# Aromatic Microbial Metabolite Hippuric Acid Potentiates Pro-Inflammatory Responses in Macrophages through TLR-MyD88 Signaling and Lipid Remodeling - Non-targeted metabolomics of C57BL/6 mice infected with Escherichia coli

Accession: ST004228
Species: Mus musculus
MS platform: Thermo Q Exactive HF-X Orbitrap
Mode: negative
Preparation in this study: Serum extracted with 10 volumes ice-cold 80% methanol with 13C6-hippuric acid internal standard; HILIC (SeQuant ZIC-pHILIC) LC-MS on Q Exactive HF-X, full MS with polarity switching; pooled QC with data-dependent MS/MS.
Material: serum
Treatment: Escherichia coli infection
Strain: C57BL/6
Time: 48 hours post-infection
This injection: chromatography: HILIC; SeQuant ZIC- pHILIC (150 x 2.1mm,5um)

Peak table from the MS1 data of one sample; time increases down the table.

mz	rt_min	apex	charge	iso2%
129.0922	19.35	6.1e5	-	-
205.1600	19.35	4.0e5	1	-
233.1914	19.35	3.8e5	1	-
116.9286	19.37	3.6e6	-	-
91.0222	19.37	1.7e6	-	-
100.9857	19.37	7.0e5	-	-
228.9321	19.37	3.5e5	-	-
248.9736	19.37	2.3e5	-	-
219.1757	19.39	3.5e6	-	-
115.0765	19.39	1.2e6	-	-
166.9938	19.39	4.7e5	-	-
188.9395	19.39	3.7e5	-	-
154.9475	19.39	3.6e5	-	-
85.9997	19.39	3.1e5	-	-
93.0347	19.41	3.6e6	-	-
156.9462	19.41	7.6e5	-	-
94.9930	19.43	4.6e5	-	-
143.9157	19.43	4.0e5	-	-
172.9581	19.45	1.9e6	-	-
101.0608	19.45	1.1e6	-	-
171.1392	19.45	8.0e5	-	-
196.9388	19.45	6.4e5	-	-
232.9249	19.45	2.8e5	-	-
87.0452	19.50	7.4e5	-	-
166.9938	19.50	5.4e5	-	-
122.9676	19.50	3.6e5	-	-
199.1705	19.52	4.7e5	-	-
115.0765	19.54	1.3e6	-	-
141.0113	19.54	3.6e5	1	31
96.9698	19.58	9.4e5	-	-
171.1392	19.60	8.7e5	-	-
112.9856	19.60	7.5e5	-	-
116.9286	19.62	4.2e6	-	-
76.9701	19.62	5.7e5	-	-
75.0088	19.66	3.8e5	-	-
138.0197	19.71	2.4e6	-	-
95.9802	19.71	5.0e5	-	-
135.9451	19.71	4.3e5	-	-
171.1392	19.73	1.0e6	-	-
129.0922	19.73	7.3e5	-	-
76.9701	19.73	5.7e5	-	-
351.3116	19.73	2.9e5	-	-
116.9286	19.75	4.0e6	-	-
105.9360	19.75	2.2e5	-	-
73.0295	19.77	5.3e5	-	-
219.1757	19.83	3.7e6	-	-
93.0347	19.87	3.9e6	-	-
96.9774	19.87	3.2e5	-	-
93.0346	19.91	4.1e6	-	-
171.1392	19.93	1.0e6	-	-
199.1705	19.97	5.9e5	-	-
116.9286	20.02	3.4e6	-	-
93.0347	20.14	4.0e6	-	-
116.9286	20.16	3.4e6	-	-
143.1078	20.16	1.9e6	-	-
199.1706	20.16	5.6e5	-	-
166.9938	20.16	5.4e5	-	-
157.1235	20.18	2.1e6	-	-
115.0765	20.18	1.5e6	-	-
87.0452	20.18	9.0e5	-	-
171.1392	20.20	1.1e6	-	-
138.0197	20.22	2.6e6	-	-
101.0608	20.22	1.3e6	-	-
227.2020	20.22	9.7e5	-	-
255.2333	20.24	2.2e6	-	-
283.2646	20.24	1.4e6	-	-
162.9602	20.24	3.7e5	-	-
143.1078	20.28	1.9e6	-	-
199.1705	20.28	6.3e5	-	-
76.9701	20.29	4.6e5	-	-
85.0296	20.33	3.1e5	-	-
121.0295	20.41	1.7e6	-	-
171.1392	20.41	1.2e6	-	-
157.1235	20.43	2.0e6	-	-
84.0092	20.43	1.6e6	-	-
87.0452	20.43	9.6e5	-	-
89.0245	20.43	7.7e5	-	-
85.9997	20.43	4.5e5	-	-
96.9698	20.45	9.1e5	-	-
91.0222	20.49	2.1e6	-	-
76.9701	20.49	4.2e5	-	-
101.0608	20.51	1.3e6	-	-
100.9856	20.51	5.9e5	-	-
116.9286	20.53	2.3e6	-	-
219.1757	20.55	3.4e6	-	-
138.0197	20.57	2.5e6	-	-
112.9857	20.57	1.7e6	-	-
121.0295	20.57	1.6e6	-	-
87.0452	20.57	1.0e6	-	-
129.0922	20.57	8.2e5	-	-
116.9286	20.60	2.4e6	-	-
157.1234	20.60	2.1e6	-	-
219.1756	20.62	3.5e6	-	-
101.0608	20.62	1.4e6	-	-
171.1392	20.62	1.3e6	-	-
227.2019	20.62	1.2e6	-	-
138.0197	20.64	2.6e6	-	-
91.0221	20.64	2.1e6	-	-
121.0295	20.66	1.7e6	-	-
115.0765	20.66	1.7e6	-	-
